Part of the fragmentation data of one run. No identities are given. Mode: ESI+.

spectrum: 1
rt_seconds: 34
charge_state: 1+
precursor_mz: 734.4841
ions:
- {Mz: 74.0971, intensity: 999}
- {Mz: 147.1855, intensity: 136}
- {Mz: 183.1625, intensity: 537}
- {Mz: 184.1656, intensity: 36}
- {Mz: 185.1593, intensity: 487}

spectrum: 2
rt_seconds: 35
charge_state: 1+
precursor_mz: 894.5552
ions:
- {Mz: 74.0971, intensity: 798}
- {Mz: 147.1858, intensity: 148}
- {Mz: 183.1624, intensity: 999}
- {Mz: 185.1594, intensity: 305}
- {Mz: 292.2281, intensity: 72}
- {Mz: 294.2273, intensity: 42}
- {Mz: 298.6905, intensity: 32}
- {Mz: 401.2930, intensity: 156}
- {Mz: 403.2911, intensity: 232}
- {Mz: 405.2856, intensity: 53}

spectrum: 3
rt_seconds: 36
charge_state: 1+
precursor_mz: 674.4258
ions:
- {Mz: 74.0971, intensity: 999}
- {Mz: 98.0032, intensity: 43}
- {Mz: 102.0580, intensity: 45}
- {Mz: 134.8960, intensity: 52}
- {Mz: 136.1018, intensity: 47}
- {Mz: 147.1855, intensity: 144}
- {Mz: 183.1624, intensity: 906}
- {Mz: 185.1593, intensity: 204}
- {Mz: 196.8859, intensity: 48}
- {Mz: 204.8798, intensity: 45}
- {Mz: 303.3208, intensity: 94}

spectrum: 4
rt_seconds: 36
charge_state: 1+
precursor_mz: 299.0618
ions:
- {Mz: 73.0476, intensity: 48}
- {Mz: 74.0974, intensity: 60}
- {Mz: 76.9217, intensity: 46}
- {Mz: 281.0518, intensity: 75}
- {Mz: 283.0295, intensity: 206}
- {Mz: 299.0615, intensity: 999}

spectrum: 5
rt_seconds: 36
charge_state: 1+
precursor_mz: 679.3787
ions:
- {Mz: 74.0971, intensity: 796}
- {Mz: 96.0787, intensity: 122}
- {Mz: 132.0552, intensity: 999}
- {Mz: 134.0523, intensity: 259}
- {Mz: 147.1858, intensity: 67}
- {Mz: 183.1620, intensity: 214}
- {Mz: 205.1442, intensity: 152}
- {Mz: 217.7467, intensity: 439}
- {Mz: 241.1216, intensity: 125}
- {Mz: 243.1176, intensity: 72}
- {Mz: 303.3404, intensity: 74}
- {Mz: 350.1884, intensity: 112}
- {Mz: 352.1831, intensity: 132}
- {Mz: 433.1446, intensity: 68}
- {Mz: 493.9743, intensity: 60}

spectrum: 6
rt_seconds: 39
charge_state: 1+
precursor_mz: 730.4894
ions:
- {Mz: 74.0971, intensity: 999}
- {Mz: 147.1858, intensity: 140}
- {Mz: 183.1624, intensity: 831}
- {Mz: 185.1593, intensity: 167}
- {Mz: 292.2288, intensity: 50}

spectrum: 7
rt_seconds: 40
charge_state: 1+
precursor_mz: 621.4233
ions:
- {Mz: 74.0971, intensity: 999}
- {Mz: 147.1856, intensity: 90}
- {Mz: 183.1624, intensity: 484}
- {Mz: 185.1594, intensity: 104}

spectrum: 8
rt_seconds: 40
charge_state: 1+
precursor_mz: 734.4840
ions:
- {Mz: 74.0971, intensity: 999}
- {Mz: 147.1858, intensity: 154}
- {Mz: 183.1623, intensity: 532}
- {Mz: 185.1593, intensity: 521}
- {Mz: 294.2241, intensity: 34}

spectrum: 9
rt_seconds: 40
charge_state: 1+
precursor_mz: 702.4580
ions:
- {Mz: 74.0971, intensity: 999}
- {Mz: 147.1857, intensity: 126}
- {Mz: 183.1625, intensity: 963}
- {Mz: 185.1591, intensity: 179}
- {Mz: 292.2295, intensity: 53}
- {Mz: 297.2840, intensity: 33}
- {Mz: 303.3125, intensity: 60}
- {Mz: 303.3521, intensity: 60}
- {Mz: 410.3073, intensity: 35}

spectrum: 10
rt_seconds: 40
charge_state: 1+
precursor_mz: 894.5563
ions:
- {Mz: 74.0971, intensity: 660}
- {Mz: 124.8570, intensity: 32}
- {Mz: 147.1858, intensity: 143}
- {Mz: 183.1624, intensity: 999}
- {Mz: 185.1592, intensity: 288}
- {Mz: 218.8134, intensity: 139}
- {Mz: 292.2284, intensity: 98}
- {Mz: 294.2222, intensity: 50}
- {Mz: 303.3300, intensity: 50}
- {Mz: 401.2934, intensity: 151}
- {Mz: 403.2920, intensity: 244}
- {Mz: 415.9478, intensity: 41}

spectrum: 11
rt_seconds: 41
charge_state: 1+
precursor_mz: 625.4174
ions:
- {Mz: 65.9737, intensity: 39}
- {Mz: 74.0971, intensity: 999}
- {Mz: 116.0082, intensity: 31}
- {Mz: 147.1853, intensity: 99}
- {Mz: 183.1624, intensity: 285}
- {Mz: 185.1594, intensity: 427}
- {Mz: 225.0680, intensity: 48}
- {Mz: 543.2664, intensity: 33}
- {Mz: 616.4824, intensity: 33}
- {Mz: 617.9272, intensity: 32}

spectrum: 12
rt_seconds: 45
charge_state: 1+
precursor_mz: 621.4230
ions:
- {Mz: 74.0971, intensity: 999}
- {Mz: 147.1856, intensity: 98}
- {Mz: 183.1624, intensity: 493}
- {Mz: 185.1594, intensity: 129}

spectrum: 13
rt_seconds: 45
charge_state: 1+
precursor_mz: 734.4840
ions:
- {Mz: 74.0971, intensity: 999}
- {Mz: 147.1857, intensity: 112}
- {Mz: 183.1622, intensity: 503}
- {Mz: 185.1592, intensity: 451}
- {Mz: 294.2249, intensity: 37}

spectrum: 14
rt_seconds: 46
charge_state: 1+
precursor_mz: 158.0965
ions:
- {Mz: 55.9350, intensity: 75}
- {Mz: 72.0814, intensity: 70}
- {Mz: 78.9977, intensity: 74}
- {Mz: 97.0081, intensity: 217}
- {Mz: 106.9923, intensity: 193}
- {Mz: 113.0603, intensity: 78}
- {Mz: 116.9659, intensity: 29}
- {Mz: 125.0027, intensity: 674}
- {Mz: 128.0706, intensity: 31}
- {Mz: 128.9511, intensity: 53}
- {Mz: 135.9451, intensity: 21}
- {Mz: 139.9819, intensity: 29}
- {Mz: 146.9617, intensity: 58}
- {Mz: 148.0185, intensity: 22}
- {Mz: 153.9559, intensity: 26}
- {Mz: 158.0965, intensity: 999}

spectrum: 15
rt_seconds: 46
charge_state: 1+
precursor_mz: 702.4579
ions:
- {Mz: 74.0971, intensity: 999}
- {Mz: 147.1854, intensity: 131}
- {Mz: 183.1623, intensity: 936}
- {Mz: 183.1989, intensity: 34}
- {Mz: 185.1595, intensity: 189}
- {Mz: 212.0842, intensity: 35}
- {Mz: 217.2074, intensity: 101}
- {Mz: 217.2343, intensity: 185}
- {Mz: 292.2269, intensity: 69}
- {Mz: 303.3391, intensity: 61}
- {Mz: 383.9708, intensity: 34}
- {Mz: 469.1345, intensity: 34}

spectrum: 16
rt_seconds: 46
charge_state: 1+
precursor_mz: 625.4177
ions:
- {Mz: 74.0971, intensity: 999}
- {Mz: 75.1007, intensity: 34}
- {Mz: 147.1863, intensity: 84}
- {Mz: 183.1621, intensity: 218}
- {Mz: 185.1593, intensity: 328}
- {Mz: 272.2589, intensity: 32}
- {Mz: 303.3259, intensity: 106}

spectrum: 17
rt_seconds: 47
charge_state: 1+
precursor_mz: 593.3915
ions:
- {Mz: 74.0971, intensity: 999}
- {Mz: 86.9867, intensity: 42}
- {Mz: 147.1852, intensity: 104}
- {Mz: 183.1623, intensity: 557}
- {Mz: 185.1588, intensity: 130}
- {Mz: 303.3176, intensity: 81}
- {Mz: 303.3531, intensity: 40}
- {Mz: 396.0385, intensity: 41}

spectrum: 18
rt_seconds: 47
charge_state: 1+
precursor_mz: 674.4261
ions:
- {Mz: 56.0261, intensity: 49}
- {Mz: 74.0970, intensity: 999}
- {Mz: 107.1293, intensity: 51}
- {Mz: 147.1856, intensity: 114}
- {Mz: 183.1622, intensity: 874}
- {Mz: 185.1597, intensity: 184}
- {Mz: 220.2603, intensity: 90}
- {Mz: 239.2121, intensity: 56}
- {Mz: 298.0210, intensity: 60}
- {Mz: 317.3817, intensity: 62}
- {Mz: 436.6590, intensity: 55}

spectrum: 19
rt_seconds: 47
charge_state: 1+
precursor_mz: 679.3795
ions:
- {Mz: 74.0971, intensity: 620}
- {Mz: 103.0946, intensity: 67}
- {Mz: 124.1007, intensity: 59}
- {Mz: 132.0552, intensity: 999}
- {Mz: 134.0519, intensity: 110}
- {Mz: 163.8808, intensity: 62}
- {Mz: 183.1629, intensity: 222}
- {Mz: 185.1587, intensity: 94}
- {Mz: 205.1441, intensity: 120}
- {Mz: 219.8250, intensity: 224}
- {Mz: 241.1204, intensity: 171}
- {Mz: 303.3182, intensity: 68}
- {Mz: 350.1877, intensity: 80}
- {Mz: 469.3603, intensity: 59}
- {Mz: 499.7530, intensity: 61}
- {Mz: 643.9385, intensity: 73}

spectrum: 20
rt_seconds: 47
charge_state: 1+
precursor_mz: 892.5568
ions:
- {Mz: 74.0971, intensity: 635}
- {Mz: 133.0964, intensity: 30}
- {Mz: 143.9067, intensity: 31}
- {Mz: 147.1852, intensity: 106}
- {Mz: 183.1168, intensity: 31}
- {Mz: 183.1625, intensity: 999}
- {Mz: 185.1591, intensity: 100}
- {Mz: 193.8792, intensity: 40}
- {Mz: 292.2271, intensity: 62}
- {Mz: 294.2219, intensity: 39}
- {Mz: 401.2929, intensity: 210}
- {Mz: 403.2914, intensity: 156}
- {Mz: 512.3030, intensity: 32}

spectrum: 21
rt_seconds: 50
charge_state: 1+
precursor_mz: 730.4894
ions:
- {Mz: 74.0971, intensity: 999}
- {Mz: 147.1857, intensity: 122}
- {Mz: 183.1624, intensity: 899}
- {Mz: 185.1593, intensity: 173}
- {Mz: 217.2337, intensity: 72}
- {Mz: 292.2277, intensity: 38}

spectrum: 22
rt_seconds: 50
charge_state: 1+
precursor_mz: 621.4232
ions:
- {Mz: 74.0971, intensity: 999}
- {Mz: 147.1857, intensity: 98}
- {Mz: 183.1624, intensity: 472}
- {Mz: 185.1594, intensity: 116}
- {Mz: 217.7659, intensity: 49}

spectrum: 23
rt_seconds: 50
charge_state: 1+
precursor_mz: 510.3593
ions:
- {Mz: 74.0970, intensity: 999}
- {Mz: 131.9621, intensity: 44}
- {Mz: 147.1856, intensity: 64}
- {Mz: 183.1628, intensity: 329}
- {Mz: 218.9698, intensity: 182}
- {Mz: 346.7051, intensity: 40}

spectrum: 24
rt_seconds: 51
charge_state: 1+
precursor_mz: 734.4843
ions:
- {Mz: 74.0971, intensity: 999}
- {Mz: 147.1857, intensity: 166}
- {Mz: 183.1625, intensity: 521}
- {Mz: 185.1595, intensity: 527}
- {Mz: 218.8186, intensity: 84}
- {Mz: 403.2948, intensity: 37}

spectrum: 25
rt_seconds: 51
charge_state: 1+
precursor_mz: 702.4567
ions:
- {Mz: 74.0971, intensity: 999}
- {Mz: 104.1345, intensity: 30}
- {Mz: 147.1856, intensity: 137}
- {Mz: 183.1624, intensity: 899}
- {Mz: 185.1600, intensity: 179}
- {Mz: 292.2299, intensity: 38}
- {Mz: 403.2868, intensity: 37}

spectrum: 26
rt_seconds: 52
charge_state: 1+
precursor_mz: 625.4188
ions:
- {Mz: 74.0971, intensity: 999}
- {Mz: 91.0287, intensity: 36}
- {Mz: 147.1859, intensity: 85}
- {Mz: 183.1627, intensity: 265}
- {Mz: 185.1594, intensity: 384}
- {Mz: 214.0541, intensity: 31}
- {Mz: 289.1557, intensity: 30}

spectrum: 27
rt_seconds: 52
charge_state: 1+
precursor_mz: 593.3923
ions:
- {Mz: 74.0971, intensity: 999}
- {Mz: 79.9210, intensity: 31}
- {Mz: 116.9041, intensity: 31}
- {Mz: 147.1859, intensity: 126}
- {Mz: 183.1625, intensity: 499}
- {Mz: 185.1588, intensity: 96}
- {Mz: 303.3254, intensity: 82}
- {Mz: 421.0475, intensity: 39}

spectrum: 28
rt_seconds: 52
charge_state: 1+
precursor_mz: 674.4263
ions:
- {Mz: 63.0920, intensity: 47}
- {Mz: 65.9395, intensity: 44}
- {Mz: 74.0971, intensity: 999}
- {Mz: 147.1854, intensity: 152}
- {Mz: 183.1623, intensity: 944}
- {Mz: 185.1591, intensity: 170}
- {Mz: 303.3270, intensity: 63}

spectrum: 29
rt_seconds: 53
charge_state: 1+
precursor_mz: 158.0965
ions:
- {Mz: 55.9351, intensity: 69}
- {Mz: 72.0814, intensity: 72}
- {Mz: 78.9977, intensity: 81}
- {Mz: 97.0081, intensity: 258}
- {Mz: 106.9924, intensity: 200}
- {Mz: 113.0600, intensity: 94}
- {Mz: 125.0027, intensity: 782}
- {Mz: 128.0706, intensity: 23}
- {Mz: 128.9510, intensity: 34}
- {Mz: 135.9453, intensity: 36}
- {Mz: 146.9612, intensity: 32}
- {Mz: 148.0186, intensity: 27}
- {Mz: 153.9554, intensity: 29}
- {Mz: 158.0965, intensity: 999}

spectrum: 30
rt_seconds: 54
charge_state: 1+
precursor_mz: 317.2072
ions:
- {Mz: 57.0706, intensity: 55}
- {Mz: 74.0971, intensity: 999}
- {Mz: 80.0271, intensity: 48}
- {Mz: 114.0549, intensity: 64}
- {Mz: 156.0832, intensity: 64}
- {Mz: 212.0914, intensity: 105}
- {Mz: 303.3432, intensity: 80}

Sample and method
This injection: run type: pooled QC
Project: ChemProp2-Xenobiotic Metabolism
Keywords: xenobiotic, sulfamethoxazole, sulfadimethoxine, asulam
